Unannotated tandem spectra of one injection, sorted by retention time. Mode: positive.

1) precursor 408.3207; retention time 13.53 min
98.1021	4
107.0840	6
110.0961	4
112.1083	3
326.2493	3
327.2529	3
336.1859	2
347.0874	2
366.2849	3
370.2407	2
392.3006	3
406.1672	3
406.3030	2
408.3244	100

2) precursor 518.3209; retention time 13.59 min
253.0903	5
270.0805	16
288.0936	20
308.0936	7
330.1379	7
388.1255	5
402.2394	5
410.1396	7
478.2373	5
480.3076	6
499.1570	5
500.3154	10
516.3591	9
518.3241	100

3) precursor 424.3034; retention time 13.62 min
107.0937	7
317.2246	8
335.2432	19
336.2359	7
343.2575	9
351.2294	9
353.2457	91
354.2417	22
355.2549	8
369.2357	8
371.2577	100
372.2597	17
389.2635	8
424.3074	8

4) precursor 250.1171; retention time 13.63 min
91.0564	5
96.9835	2
107.0350	90
108.0411	15
109.0483	48
110.0656	3
119.0294	5
125.0045	13
130.0547	3
134.0451	100
135.0503	6
140.0189	4
150.0035	17
182.0485	38

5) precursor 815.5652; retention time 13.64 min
319.2424	13
354.2567	12
355.2618	100
356.2639	52
371.2553	16
372.2503	24
373.2758	56
374.2770	43
390.2659	17
392.1067	13
392.2787	22
412.1438	12
413.2096	12
506.3247	34

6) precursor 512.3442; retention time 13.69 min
107.0521	2
108.0423	8
122.0697	10
123.0754	2
124.0804	2
335.2332	6
338.2223	3
353.2428	21
371.2580	48
372.2658	10
494.3294	6
496.3003	3
510.2919	2
512.3467	100

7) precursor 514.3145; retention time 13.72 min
107.0820	2
108.0440	15
109.0903	3
119.0855	3
122.0677	4
123.0770	3
130.0609	2
335.2409	4
353.2520	11
371.2559	67
372.2633	10
496.3033	3
512.3452	46
514.3135	100

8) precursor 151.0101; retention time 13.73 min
110.0514	100
142.3640	22

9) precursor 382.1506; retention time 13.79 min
98.1053	77
134.0451	84
182.0402	39
250.1030	64
284.1166	42
301.2614	52
312.0694	52
323.1971	40
346.1216	44
349.1980	68
361.8426	41
363.1281	100
364.1884	43
380.1548	49

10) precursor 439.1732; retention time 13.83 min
105.0651	7
128.0469	31
129.0511	9
156.0473	3
349.2063	4
351.2290	21
367.2300	8
368.2285	4
369.2411	36
370.2465	11
385.2384	24
387.2483	21
405.2510	4
439.1716	100

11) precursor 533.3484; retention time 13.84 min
101.0509	2
130.0585	3
287.1616	3
289.1555	2
301.1774	3
369.2212	2
398.3429	2
489.1124	3
497.2756	2
517.3002	4
517.4511	3
518.3179	3
531.2930	7
533.3521	100

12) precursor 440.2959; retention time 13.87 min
107.0788	5
128.0534	10
271.2029	5
333.2274	4
351.2265	26
352.2225	8
369.2410	100
370.2454	19
371.2629	4
385.2475	5
387.2478	29
388.2551	10
405.2567	9
440.2973	7

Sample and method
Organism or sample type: Bacteria (unidentified marine isolate)
MS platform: micrOTOF-Q II
Extract: ethyl acetate
Material: bacterial culture extract
Method: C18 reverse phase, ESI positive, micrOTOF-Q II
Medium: A1 liquid medium
Insecticidal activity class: C
Data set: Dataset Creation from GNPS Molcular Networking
